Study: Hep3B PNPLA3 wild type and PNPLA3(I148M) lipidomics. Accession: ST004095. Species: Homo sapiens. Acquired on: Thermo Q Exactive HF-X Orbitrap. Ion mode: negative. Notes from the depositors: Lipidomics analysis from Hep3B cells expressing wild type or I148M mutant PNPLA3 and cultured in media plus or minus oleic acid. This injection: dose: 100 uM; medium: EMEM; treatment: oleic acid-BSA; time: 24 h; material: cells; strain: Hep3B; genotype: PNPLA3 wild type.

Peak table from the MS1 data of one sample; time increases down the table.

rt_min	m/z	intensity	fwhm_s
18.16	1393.914	5.7e4	16
18.16	878.665	3.9e4	5
18.17	1469.948	6.4e4	8
18.17	536.884	4.2e4	64
18.19	1420.935	1.2e5	11
18.20	684.456	4.2e4	7
18.22	1391.899	6.5e4	11
18.22	212.965	3.9e4	77
18.25	1419.931	1.6e5	13
18.26	859.589	1.7e5	150
18.26	1495.963	4.1e4	15
18.28	1417.914	1.4e5	9
18.28	697.464	6.3e4	9
18.28	249.031	4.5e4	8
18.28	1467.931	3.6e4	9
18.30	776.639	3.2e5	5
18.30	1485.903	5.9e4	8
18.31	1445.947	2.6e5	12
18.31	698.623	7.0e4	5
18.31	692.657	4.5e4	6
18.34	696.652	1.1e5	6
18.34	764.641	3.8e4	5
18.36	249.035	4.7e4	18
18.37	230.931	6.8e4	187
18.39	710.471	6.9e4	7
18.39	1357.917	4.9e4	8
18.40	706.673	9.4e4	5
18.40	942.718	7.0e4	24
18.40	1511.919	5.6e4	9
18.42	1471.962	1.7e5	17
18.42	1443.930	1.7e5	9
18.42	1065.811	9.3e4	6
18.45	1383.933	1.0e5	10
18.46	1039.795	2.6e5	6
18.46	538.529	1.0e5	67
18.46	842.666	7.1e4	7
18.46	214.474	4.9e4	18
18.46	248.948	4.8e4	51
18.46	504.937	4.3e4	56
18.48	820.741	9.0e4	5
18.48	888.726	8.3e4	15
18.49	595.568	4.4e4	62
18.51	1469.946	1.0e5	10
18.51	521.914	3.5e4	38
18.52	537.525	2.2e5	125
18.54	887.723	9.7e4	22
18.54	846.756	4.7e4	10
18.54	723.478	4.6e4	7
18.54	847.759	4.1e4	9
18.55	1409.950	1.9e5	8
18.55	1345.917	1.3e5	10
18.55	670.628	7.3e4	5
18.55	848.676	6.7e4	25
18.57	697.647	3.7e4	4
18.60	248.890	5.0e4	22
18.63	917.706	5.6e4	33
18.63	1461.903	4.1e4	19
18.64	1393.915	1.0e5	11
18.64	1497.976	9.8e4	13
18.66	791.659	4.3e4	8
18.67	1435.969	1.0e5	8
18.69	916.702	9.6e4	33
18.69	698.471	9.1e4	9
18.70	722.667	2.2e5	8
18.70	790.655	1.0e5	8
18.70	890.687	5.9e4	26
18.72	1419.931	2.9e5	10
18.72	1487.918	9.5e4	11
18.72	1555.907	6.0e4	12
18.72	839.619	6.0e4	69
18.72	706.673	3.6e4	10
18.73	736.585	1.3e5	132
18.74	244.901	8.7e4	98
18.74	1011.811	5.8e4	16
18.76	214.470	6.3e4	28
18.77	474.286	3.8e4	20
18.79	735.582	2.5e5	157
18.79	711.480	1.3e5	10
18.79	1513.933	1.2e5	11
18.79	715.613	9.0e4	172
18.79	846.756	8.6e4	4
18.79	1581.920	7.5e4	10
18.79	861.593	5.5e4	29
18.80	834.756	1.7e5	5
18.80	1495.960	8.4e4	7
18.80	659.454	4.1e4	44
18.80	1359.933	3.9e4	13
18.80	1507.914	3.7e4	9
18.80	1017.838	3.7e4	100
18.82	473.283	9.0e4	20
18.82	552.544	8.1e4	83
18.82	1649.909	4.9e4	7
18.83	856.681	7.2e4	7
18.83	1583.928	4.2e4	12
18.83	468.897	3.8e4	100
18.83	840.622	3.7e4	60
18.85	297.162	3.9e4	50
18.85	326.188	3.8e4	79
18.88	717.612	3.8e4	15
18.89	1471.962	2.7e5	11
18.89	551.541	2.1e5	85
18.89	1385.948	1.2e5	12
18.89	737.581	9.4e4	141
18.89	724.487	9.1e4	10
18.91	860.592	1.2e5	109
18.91	1607.935	5.7e4	8
18.91	761.605	3.8e4	56
18.92	1539.950	9.0e4	9
18.92	748.619	5.2e4	60
18.92	1462.983	3.6e4	9
18.94	1433.945	5.1e4	11
18.94	694.674	4.9e4	4
18.95	1411.965	2.6e5	11
18.95	967.845	4.5e4	5
19.00	757.647	4.0e4	51
19.00	504.937	4.0e4	11
19.04	1437.982	2.2e5	9
19.04	1499.990	8.6e4	18
19.04	248.886	7.0e4	8
19.05	520.910	3.4e5	12
19.05	1373.948	3.3e5	11
19.05	1347.932	6.1e4	11
19.05	1459.962	4.7e4	10
19.05	587.472	3.6e4	72
19.07	1395.931	8.3e4	11
19.07	214.468	5.4e4	4
19.07	1403.976	4.2e4	16
19.08	846.756	7.7e4	5
19.08	820.740	5.5e4	5
19.10	1421.947	2.5e5	11
19.10	822.756	8.4e4	4
19.11	916.758	1.3e5	4
19.11	1489.933	7.8e4	12
19.11	699.478	7.6e4	11
19.11	1557.923	5.2e4	16
19.11	230.986	4.2e4	35
19.13	582.531	4.3e4	43
19.14	712.487	1.4e5	10
19.14	1429.992	1.1e5	11
19.14	1583.935	8.8e4	9
19.14	847.759	4.1e4	6
19.16	874.787	5.3e4	4
19.17	239.129	4.2e4	31
19.17	737.497	3.9e4	4
19.19	1515.949	1.6e5	10
19.19	1531.921	4.5e4	8
19.19	1503.012	4.0e4	27
19.19	1651.923	3.9e4	11
19.19	1509.930	3.6e4	12
19.20	727.648	6.5e4	63
19.20	214.473	6.4e4	24
19.20	1558.929	4.6e4	17
19.22	593.588	1.8e5	94
19.22	481.332	1.2e5	65
19.22	569.514	7.2e4	39
19.22	277.145	4.6e4	33
19.22	462.323	4.2e4	66
19.23	483.442	6.2e4	62
19.23	300.920	4.8e4	18
19.23	223.028	3.7e4	41
19.23	299.259	3.6e4	26
19.25	499.436	2.8e5	91
19.25	583.530	2.4e5	91
19.25	1541.964	1.4e5	11
19.25	1609.951	7.5e4	13
19.25	1543.970	7.2e4	8
19.25	457.389	6.7e4	21
19.25	640.595	5.1e4	39
19.25	597.546	5.0e4	48
19.25	412.388	3.6e4	33
19.26	565.557	2.3e5	85
19.26	725.495	1.3e5	10
19.26	612.564	7.8e4	18
19.26	702.588	6.8e4	128
19.26	862.685	6.5e4	5
19.26	863.689	6.4e4	5
19.26	221.154	5.8e4	48
19.26	471.404	5.6e4	17
19.26	623.599	4.6e4	53
19.26	708.690	4.5e4	6
19.26	1535.945	3.5e4	14
19.27	1294.126	5.7e4	5
19.27	688.957	3.6e4	82
19.29	1542.968	1.0e5	12
19.29	668.627	4.7e4	38
19.31	1414.984	1.4e5	13
19.31	566.560	9.6e4	76
19.31	1387.963	7.4e4	9
19.34	580.576	8.8e4	75
19.35	1413.980	2.1e5	11
19.35	1479.013	2.0e5	24
19.38	1500.995	4.9e4	10
19.38	1461.977	4.7e4	12
19.38	248.936	4.6e4	11
19.38	248.988	4.0e4	24
19.39	1439.996	2.4e5	11
19.39	604.872	4.4e4	18
19.39	285.032	4.2e4	7
19.39	273.980	3.9e4	13
19.39	317.951	3.7e4	12
